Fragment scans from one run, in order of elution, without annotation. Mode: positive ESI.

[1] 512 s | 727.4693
81.033 (4), 87.043 (10), 108.087 (4), 117.093 (5), 139.071 (4), 166.129 (5), 175.132 (5), 184.889 (3), 195.800 (3), 197.117 (4), 226.944 (5), 243.153 (3), 245.233 (3), 273.184 (5), 287.184 (3), 302.836 (3), 320.852 (4), 337.101 (4), 352.801 (3), 365.142 (3), 375.936 (4), 395.231 (3), 469.348 (3), 491.115 (3), 592.781 (4), 660.808 (3), 686.432 (3), 698.460 (4), 704.466 (8), 705.428 (4), 709.654 (4), 724.817 (6), 724.988 (11), 725.504 (4), 725.816 (5), 727.474 (100)

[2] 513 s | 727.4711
87.045 (11), 99.080 (3), 108.088 (3), 117.091 (5), 166.131 (3), 184.888 (2), 186.126 (1), 195.146 (1), 198.094 (1), 203.130 (2), 215.886 (2), 216.922 (2), 226.950 (7), 227.953 (1), 337.100 (3), 365.144 (1), 388.858 (2), 474.327 (2), 501.308 (2), 592.821 (2), 618.353 (1), 677.471 (1), 692.800 (2), 704.459 (3), 704.972 (4), 717.509 (3), 724.255 (2), 724.480 (2), 724.610 (1), 724.810 (4), 724.882 (2), 725.000 (12), 725.498 (11), 725.849 (1), 727.472 (100)

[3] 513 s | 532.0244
90.867 (5), 117.089 (5), 146.989 (6), 158.962 (9), 182.897 (4), 184.889 (10), 211.130 (4), 226.951 (19), 228.018 (5), 228.912 (5), 244.159 (4), 275.121 (4), 282.282 (4), 318.887 (4), 336.924 (4), 367.096 (4), 394.170 (5), 446.283 (4), 470.953 (5), 505.352 (4), 506.308 (4), 517.892 (4), 529.319 (7), 529.407 (12), 530.343 (8), 530.390 (5), 532.023 (100)

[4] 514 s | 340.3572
88.078 (17), 97.102 (6), 103.014 (6), 135.004 (7), 163.074 (16), 202.903 (4), 203.062 (7), 209.189 (7), 270.867 (6), 271.106 (8), 296.159 (5), 296.192 (5), 338.111 (80), 338.333 (25), 340.359 (100)

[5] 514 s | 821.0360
90.976 (5), 101.098 (3), 158.966 (8), 216.920 (4), 226.951 (3), 242.852 (4), 284.802 (5), 329.162 (3), 337.113 (4), 342.919 (5), 346.208 (3), 365.143 (3), 438.289 (4), 447.296 (5), 496.331 (4), 612.408 (4), 631.511 (3), 697.349 (3), 719.502 (4), 734.820 (3), 745.185 (5), 763.503 (3), 785.521 (4), 786.006 (4), 786.386 (3), 786.544 (100), 787.044 (88), 787.545 (45), 788.054 (17), 788.551 (6), 789.055 (4), 791.627 (3), 792.785 (3), 817.004 (4), 817.568 (3), 818.504 (4)

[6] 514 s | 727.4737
81.032 (1), 87.044 (5), 101.096 (1), 115.075 (1), 117.088 (1), 166.125 (1), 200.119 (1), 215.221 (1), 226.947 (1), 229.138 (1), 258.164 (2), 287.185 (1), 296.897 (1), 316.211 (1), 337.095 (1), 420.894 (1), 515.323 (1), 632.403 (1), 675.439 (2), 685.436 (1), 704.470 (2), 704.977 (1), 707.468 (1), 724.820 (2), 724.931 (1), 724.996 (15), 725.158 (1), 725.275 (1), 725.498 (10), 725.833 (1), 727.473 (100)

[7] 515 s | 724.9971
87.044 (44), 117.089 (12), 158.967 (12), 184.888 (40), 200.118 (12), 219.810 (14), 255.159 (14), 287.184 (22), 320.861 (10), 345.732 (10), 365.131 (13), 420.892 (10), 468.783 (13), 531.319 (10), 546.859 (11), 557.353 (13), 589.359 (11), 667.456 (10), 674.525 (10), 675.450 (15), 676.523 (10), 681.969 (10), 683.941 (10), 704.474 (42), 704.971 (28), 721.477 (36), 722.495 (15), 722.569 (15), 723.467 (16), 724.997 (100)

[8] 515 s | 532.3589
81.023 (2), 90.974 (3), 128.945 (3), 137.041 (3), 158.963 (5), 168.972 (3), 226.955 (12), 228.966 (3), 233.177 (5), 259.920 (2), 270.309 (2), 278.170 (3), 295.969 (3), 311.184 (3), 313.190 (5), 331.094 (3), 337.117 (3), 378.089 (4), 379.255 (4), 397.199 (3), 404.245 (2), 412.990 (4), 429.279 (3), 460.010 (3), 464.988 (3), 473.005 (3), 497.242 (5), 529.369 (4), 530.356 (3), 530.839 (7), 532.359 (100)

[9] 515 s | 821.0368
128.953 (4), 153.062 (3), 200.956 (4), 216.924 (9), 226.948 (8), 260.189 (4), 305.882 (3), 331.211 (8), 337.104 (6), 347.753 (3), 401.309 (3), 409.270 (5), 416.801 (3), 447.304 (3), 452.258 (4), 525.857 (4), 554.363 (3), 563.387 (3), 586.115 (3), 708.145 (3), 717.847 (4), 719.492 (4), 776.527 (3), 785.525 (8), 786.035 (13), 786.371 (3), 786.542 (100), 787.045 (56), 787.551 (33), 788.056 (13), 788.548 (6), 789.061 (4)

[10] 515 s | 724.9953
87.044 (28), 88.048 (7), 117.093 (7), 157.120 (4), 175.129 (6), 184.885 (6), 203.127 (8), 226.953 (5), 229.143 (4), 258.160 (5), 287.179 (7), 497.783 (4), 531.316 (4), 560.990 (5), 666.209 (5), 675.450 (6), 696.945 (5), 704.472 (16), 704.970 (12), 705.487 (5), 721.490 (9), 722.502 (5), 723.101 (4), 723.160 (4), 724.995 (100)

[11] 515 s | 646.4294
75.983 (4), 90.978 (10), 176.954 (6), 184.889 (7), 185.114 (4), 185.894 (6), 216.187 (4), 217.171 (5), 226.952 (8), 233.170 (10), 251.195 (4), 264.153 (3), 308.888 (4), 326.164 (5), 337.050 (6), 337.105 (51), 347.800 (4), 362.133 (6), 367.314 (5), 381.821 (5), 397.802 (4), 415.175 (4), 419.954 (5), 448.021 (4), 471.222 (4), 475.833 (4), 516.711 (4), 599.413 (4), 599.515 (5), 603.356 (5), 642.925 (5), 643.419 (6), 643.478 (4), 643.919 (4), 644.464 (13), 646.428 (100)

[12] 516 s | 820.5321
158.962 (3), 216.921 (4), 226.949 (7), 313.198 (4), 322.218 (3), 346.800 (3), 371.245 (3), 447.295 (4), 452.531 (3), 482.807 (3), 487.003 (3), 524.754 (3), 542.798 (3), 564.378 (3), 670.459 (3), 681.619 (3), 749.039 (4), 785.478 (4), 785.532 (10), 785.598 (4), 786.034 (9), 786.204 (3), 786.542 (100), 786.980 (3), 787.042 (74), 787.539 (33), 788.039 (15), 788.552 (5), 789.093 (3), 793.530 (4), 795.537 (6), 809.195 (3), 816.332 (4), 816.578 (4), 816.795 (4), 817.567 (4)

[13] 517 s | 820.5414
99.084 (7), 101.070 (4), 158.961 (4), 185.891 (4), 226.950 (13), 227.967 (5), 247.828 (4), 252.875 (9), 345.236 (5), 411.856 (5), 430.913 (6), 441.303 (4), 482.758 (5), 622.978 (4), 645.310 (4), 658.214 (4), 670.459 (6), 679.460 (4), 682.798 (4), 745.490 (5), 749.751 (4), 785.109 (4), 785.539 (18), 786.031 (17), 786.542 (100), 786.631 (6), 786.794 (6), 787.043 (97), 787.545 (30), 788.055 (21), 788.528 (5), 796.863 (5), 803.303 (5), 816.561 (8), 817.066 (11), 817.552 (4)

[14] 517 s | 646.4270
81.032 (3), 99.070 (2), 101.073 (2), 115.072 (3), 152.980 (2), 157.124 (4), 158.962 (3), 167.103 (2), 206.140 (3), 225.883 (2), 226.950 (4), 233.176 (2), 235.156 (5), 253.190 (2), 263.255 (2), 293.188 (2), 315.177 (3), 337.105 (23), 359.316 (2), 364.287 (2), 365.138 (3), 409.790 (2), 437.205 (3), 565.367 (2), 600.392 (3), 642.905 (2), 643.409 (2), 643.460 (3), 643.951 (8), 644.091 (2), 644.331 (2), 644.458 (10), 644.890 (2), 646.428 (100)

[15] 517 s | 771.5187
99.077 (10), 101.095 (8), 115.075 (10), 117.092 (22), 157.103 (8), 159.137 (9), 175.132 (10), 186.124 (13), 213.178 (7), 215.144 (12), 226.949 (34), 243.161 (9), 244.163 (16), 273.191 (7), 291.216 (6), 302.206 (12), 320.863 (7), 328.747 (7), 331.226 (7), 345.226 (9), 360.249 (7), 362.924 (6), 389.267 (10), 447.297 (9), 498.911 (8), 563.379 (12), 564.369 (6), 619.407 (10), 621.422 (14), 679.458 (6), 745.178 (34), 745.517 (17), 745.857 (14), 749.031 (6), 769.023 (8), 771.519 (100)

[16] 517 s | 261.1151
90.978 (90), 95.086 (55), 189.074 (76), 220.168 (100), 220.867 (40), 233.112 (62), 254.279 (98), 259.266 (60)

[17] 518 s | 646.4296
83.089 (2), 99.080 (8), 117.092 (3), 140.073 (2), 157.123 (9), 177.119 (4), 206.147 (3), 226.955 (4), 234.180 (2), 273.206 (2), 337.104 (26), 353.059 (2), 397.315 (2), 422.897 (2), 467.800 (2), 475.279 (2), 527.335 (2), 531.380 (2), 552.775 (2), 584.036 (2), 589.233 (2), 590.282 (2), 594.387 (2), 611.880 (2), 611.916 (2), 623.430 (5), 625.408 (2), 642.928 (4), 643.427 (7), 643.498 (3), 643.951 (6), 644.287 (2), 644.456 (10), 646.427 (100)

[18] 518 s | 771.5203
81.032 (7), 87.040 (4), 99.080 (9), 117.090 (19), 158.960 (9), 175.133 (10), 185.116 (7), 186.123 (11), 214.136 (6), 226.954 (26), 233.173 (5), 244.166 (5), 273.183 (5), 360.243 (5), 362.933 (5), 389.255 (8), 447.292 (11), 503.316 (5), 561.365 (5), 563.374 (6), 566.882 (5), 621.426 (7), 677.441 (5), 720.013 (5), 737.504 (5), 741.471 (5), 744.860 (10), 745.193 (17), 745.507 (19), 745.843 (12), 746.170 (13), 748.510 (13), 749.568 (5), 767.531 (5), 769.539 (7), 771.518 (100)

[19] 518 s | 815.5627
115.072 (5), 157.120 (5), 158.961 (6), 175.133 (5), 200.961 (4), 216.923 (9), 217.198 (5), 226.951 (15), 282.196 (7), 338.115 (5), 346.794 (6), 409.770 (6), 430.921 (5), 447.289 (5), 467.312 (5), 489.774 (4), 516.408 (5), 525.352 (4), 553.857 (5), 554.376 (7), 563.387 (5), 583.392 (10), 583.887 (6), 612.915 (4), 641.425 (6), 641.942 (7), 785.544 (10), 786.020 (6), 786.054 (6), 786.538 (26), 787.047 (19), 796.560 (7), 812.051 (7), 812.601 (5), 813.572 (12), 815.558 (100)

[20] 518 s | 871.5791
184.890 (10), 226.949 (51), 317.015 (8), 337.105 (11), 355.838 (9), 392.894 (9), 414.767 (10), 447.219 (12), 459.223 (8), 460.220 (14), 461.238 (19), 495.888 (8), 506.224 (10), 533.257 (63), 534.257 (36), 535.268 (9), 559.517 (8), 592.269 (40), 593.278 (91), 594.275 (37), 688.727 (8), 723.561 (8), 728.996 (8), 785.525 (24), 786.042 (9), 786.539 (29), 787.043 (32), 787.558 (12), 808.585 (8), 822.578 (8), 837.578 (10), 867.569 (18), 868.574 (11), 868.684 (38), 869.690 (26), 871.581 (100)

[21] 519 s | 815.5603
117.093 (5), 157.084 (3), 157.121 (5), 175.133 (5), 184.886 (3), 186.126 (4), 243.950 (3), 305.881 (4), 376.272 (3), 389.248 (3), 429.286 (4), 430.902 (3), 467.310 (5), 496.336 (3), 525.853 (4), 554.378 (7), 563.360 (3), 583.892 (3), 669.453 (3), 737.505 (4), 738.508 (4), 756.509 (4), 785.539 (4), 786.031 (4), 786.528 (8), 786.676 (3), 786.976 (4), 787.037 (7), 787.544 (5), 805.319 (3), 812.546 (3), 813.094 (6), 813.501 (4), 813.582 (13), 814.051 (4), 815.560 (100)

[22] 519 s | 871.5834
158.965 (14), 200.119 (9), 200.952 (11), 203.125 (10), 216.920 (10), 226.952 (46), 233.056 (9), 284.812 (15), 337.095 (11), 406.496 (11), 430.909 (17), 459.230 (12), 460.230 (9), 461.235 (9), 505.211 (13), 533.256 (59), 534.256 (31), 535.270 (10), 560.248 (9), 592.264 (61), 593.276 (86), 594.278 (37), 595.270 (12), 604.546 (9), 787.035 (14), 787.539 (10), 809.005 (10), 822.544 (15), 851.474 (10), 867.543 (13), 867.590 (9), 867.702 (9), 868.685 (43), 869.571 (9), 869.669 (23), 871.573 (100)

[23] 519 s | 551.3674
142.947 (11), 150.129 (15), 200.950 (12), 212.984 (13), 231.051 (15), 242.857 (18), 243.172 (22), 262.877 (14), 264.198 (11), 283.050 (12), 283.974 (12), 298.342 (22), 299.348 (14), 337.093 (12), 338.107 (14), 339.115 (12), 342.696 (14), 365.134 (24), 382.880 (12), 386.364 (20), 481.261 (14), 482.306 (20), 483.018 (16), 503.371 (11), 504.759 (13), 517.517 (15), 528.282 (15), 530.358 (15), 534.565 (23), 548.338 (14), 549.360 (13), 549.493 (17), 551.371 (100)

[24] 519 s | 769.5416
107.968 (12), 115.074 (29), 158.963 (35), 184.890 (14), 200.120 (13), 226.951 (94), 272.178 (17), 273.187 (16), 337.106 (14), 408.257 (16), 430.913 (27), 447.299 (25), 455.397 (13), 460.437 (14), 498.917 (16), 553.860 (13), 566.887 (15), 571.386 (13), 705.843 (14), 719.490 (21), 720.498 (25), 735.476 (28), 744.846 (50), 745.184 (100), 745.513 (54), 745.598 (14), 745.844 (52), 746.527 (30), 748.511 (62), 749.025 (48), 749.535 (26), 765.508 (30), 766.506 (20), 767.377 (14), 767.575 (17), 769.544 (48)

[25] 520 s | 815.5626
81.032 (1), 99.080 (2), 117.092 (4), 158.969 (2), 186.129 (1), 215.147 (2), 226.947 (2), 233.174 (1), 244.167 (1), 254.945 (1), 273.184 (1), 302.207 (1), 337.105 (1), 363.930 (1), 422.261 (1), 467.305 (1), 496.852 (1), 525.866 (1), 621.416 (2), 622.421 (1), 641.430 (2), 641.933 (2), 728.468 (1), 736.933 (1), 737.503 (2), 785.539 (2), 786.053 (1), 786.546 (2), 811.557 (1), 811.724 (2), 812.554 (1), 813.089 (5), 813.180 (1), 813.577 (6), 815.563 (100)

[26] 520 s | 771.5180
87.044 (3), 115.076 (2), 184.890 (2), 186.124 (3), 214.139 (2), 226.905 (2), 226.955 (9), 252.878 (2), 329.194 (4), 445.289 (2), 447.278 (2), 498.902 (2), 505.349 (3), 571.377 (2), 619.416 (3), 634.867 (3), 702.077 (2), 705.209 (2), 719.492 (3), 720.477 (2), 722.155 (2), 738.513 (2), 742.418 (2), 744.836 (5), 745.169 (6), 745.517 (5), 745.838 (3), 746.181 (4), 748.511 (6), 749.007 (5), 749.524 (3), 763.909 (2), 768.498 (2), 769.042 (4), 769.544 (5), 771.516 (100)

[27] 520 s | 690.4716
87.042 (4), 124.894 (5), 158.963 (6), 184.889 (5), 216.918 (7), 221.164 (5), 226.952 (6), 233.180 (4), 267.161 (6), 281.226 (5), 304.849 (4), 352.804 (10), 355.859 (5), 362.928 (6), 397.396 (4), 422.874 (6), 469.236 (4), 484.889 (5), 557.983 (5), 592.771 (6), 615.710 (5), 624.841 (6), 646.022 (4), 686.829 (8), 687.154 (4), 687.451 (4), 687.516 (8), 687.582 (5), 688.205 (4), 688.862 (4), 690.469 (100)

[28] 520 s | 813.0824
99.077 (22), 117.091 (54), 150.122 (23), 157.124 (62), 175.132 (63), 184.887 (28), 218.917 (28), 226.956 (58), 227.885 (25), 233.177 (23), 320.865 (26), 337.212 (25), 346.789 (25), 360.826 (25), 363.917 (21), 365.125 (25), 371.245 (27), 383.254 (27), 407.323 (24), 409.273 (34), 409.767 (27), 429.279 (35), 554.371 (28), 582.382 (35), 727.965 (23), 744.590 (22), 775.607 (23), 778.362 (22), 788.868 (23), 795.526 (21), 804.125 (24), 809.040 (21), 809.572 (23), 810.535 (44), 811.509 (28), 813.071 (100)

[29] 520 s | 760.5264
87.043 (10), 158.965 (8), 184.855 (7), 200.121 (18), 226.951 (16), 227.872 (6), 229.146 (10), 233.180 (7), 258.163 (6), 264.171 (5), 285.823 (6), 320.862 (8), 330.777 (6), 337.869 (6), 338.112 (6), 352.798 (14), 352.898 (7), 359.196 (7), 488.867 (6), 563.371 (7), 576.662 (7), 594.428 (7), 611.862 (5), 624.756 (6), 677.439 (6), 690.617 (8), 693.682 (6), 727.476 (16), 727.982 (18), 739.141 (6), 756.498 (47), 756.992 (100), 757.503 (51), 758.017 (20), 758.516 (15), 759.011 (6)

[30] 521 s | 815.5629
99.079 (1), 101.092 (1), 117.091 (3), 157.124 (1), 175.131 (2), 186.122 (2), 226.949 (2), 233.170 (1), 244.165 (2), 247.831 (1), 267.175 (1), 287.192 (1), 313.197 (1), 389.268 (1), 429.284 (1), 438.294 (1), 447.293 (2), 496.313 (1), 612.415 (1), 621.417 (1), 641.445 (1), 744.553 (2), 786.527 (1), 787.039 (1), 804.584 (1), 813.095 (6), 813.582 (5), 814.061 (2), 815.562 (100)

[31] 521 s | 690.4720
81.030 (3), 87.045 (5), 158.965 (4), 200.949 (5), 206.139 (4), 226.953 (6), 248.894 (3), 265.852 (3), 284.195 (4), 293.710 (4), 294.717 (3), 337.092 (5), 365.139 (4), 368.000 (4), 387.226 (3), 524.885 (3), 559.441 (3), 618.953 (3), 623.490 (3), 628.884 (4), 648.484 (4), 649.477 (3), 669.448 (3), 679.456 (3), 680.986 (3), 687.467 (3), 687.795 (4), 687.994 (12), 688.478 (6), 690.472 (100)

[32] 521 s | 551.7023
117.088 (7), 121.831 (11), 158.965 (6), 186.126 (6), 195.056 (9), 216.922 (7), 239.823 (6), 247.826 (6), 273.189 (8), 298.353 (10), 302.210 (7), 310.307 (6), 311.871 (8), 337.089 (8), 393.168 (6), 412.852 (6), 462.567 (8), 496.335 (8), 504.672 (7), 519.155 (6), 531.336 (6), 532.513 (7), 546.825 (9), 551.709 (100)

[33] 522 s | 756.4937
87.044 (9), 145.089 (2), 146.089 (2), 200.124 (2), 226.949 (4), 229.132 (2), 258.159 (2), 267.173 (2), 337.104 (11), 338.103 (2), 341.186 (1), 352.806 (1), 352.902 (1), 667.829 (1), 669.452 (2), 681.466 (1), 685.824 (2), 690.590 (2), 727.480 (2), 727.994 (2), 733.490 (5), 733.988 (1), 734.493 (2), 747.785 (1), 753.921 (1), 754.017 (17), 754.519 (17), 754.979 (1), 756.496 (100)

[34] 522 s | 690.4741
99.076 (3), 115.062 (2), 158.966 (2), 171.098 (2), 185.889 (2), 216.923 (2), 226.954 (4), 229.142 (2), 262.874 (2), 336.923 (2), 337.100 (3), 350.817 (2), 354.897 (2), 420.779 (3), 420.905 (2), 488.772 (3), 515.906 (2), 582.214 (3), 643.447 (2), 649.322 (2), 659.531 (2), 670.523 (2), 672.422 (2), 680.285 (4), 687.148 (4), 687.794 (3), 687.998 (6), 688.482 (2), 690.474 (100)

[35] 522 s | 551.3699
82.945 (2), 90.975 (2), 101.097 (2), 117.092 (2), 136.086 (3), 181.017 (3), 182.893 (2), 184.882 (4), 186.127 (2), 247.824 (2), 276.961 (2), 298.350 (3), 313.201 (3), 337.108 (2), 349.852 (2), 389.259 (3), 404.760 (2), 437.226 (2), 447.283 (3), 459.810 (2), 488.222 (2), 494.691 (3), 504.301 (2), 504.894 (2), 509.400 (2), 528.294 (2), 535.792 (3), 548.320 (2), 551.371 (100)

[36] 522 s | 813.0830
117.090 (60), 158.961 (23), 175.133 (26), 215.142 (22), 226.954 (33), 243.941 (27), 331.230 (30), 371.245 (38), 385.231 (32), 429.279 (31), 438.284 (25), 447.292 (75), 503.332 (30), 505.324 (21), 525.340 (25), 561.360 (23), 563.374 (41), 564.370 (24), 641.427 (26), 679.460 (36), 727.972 (23), 737.512 (26), 745.518 (27), 795.545 (39), 805.574 (23), 811.570 (22), 813.083 (100)

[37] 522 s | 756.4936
87.044 (6), 88.051 (1), 175.132 (1), 203.128 (2), 216.915 (1), 258.162 (1), 287.187 (1), 337.064 (1), 337.104 (7), 338.115 (2), 351.221 (1), 417.262 (1), 543.721 (1), 544.915 (1), 621.411 (1), 675.967 (1), 710.500 (1), 733.497 (5), 733.998 (2), 734.500 (1), 748.037 (1), 752.509 (1), 753.484 (1), 754.018 (11), 754.179 (3), 754.517 (11), 756.495 (100)

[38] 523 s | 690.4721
99.079 (3), 157.123 (3), 158.968 (3), 176.122 (2), 186.917 (2), 200.117 (2), 215.157 (2), 216.919 (3), 218.929 (2), 226.951 (4), 311.012 (2), 351.248 (3), 352.809 (3), 373.244 (2), 380.890 (2), 420.871 (2), 430.915 (3), 493.327 (2), 642.446 (2), 645.643 (2), 662.382 (2), 674.883 (2), 679.496 (2), 685.192 (2), 686.499 (2), 687.145 (2), 687.484 (5), 687.996 (10), 688.479 (4), 688.521 (3), 690.471 (100)

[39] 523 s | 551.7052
87.044 (2), 117.089 (5), 184.896 (2), 213.065 (2), 218.915 (2), 283.009 (2), 298.347 (4), 310.831 (2), 344.286 (3), 350.268 (2), 470.692 (3), 487.319 (2), 493.146 (3), 525.768 (2), 540.751 (2), 549.331 (2), 549.510 (2), 551.705 (100)

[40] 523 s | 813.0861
117.089 (20), 175.135 (19), 176.139 (13), 186.127 (28), 200.946 (14), 233.175 (16), 244.164 (27), 291.224 (14), 325.221 (13), 331.222 (14), 340.240 (14), 389.253 (17), 445.273 (15), 447.294 (19), 503.326 (19), 505.333 (33), 561.363 (15), 563.375 (34), 621.425 (47), 671.671 (15), 679.451 (24), 737.498 (19), 738.518 (15), 804.575 (14), 810.530 (14), 813.089 (100)

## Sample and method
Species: Homo sapiens
Instrument: maXis
Material: feces
Data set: Danone fermentation study
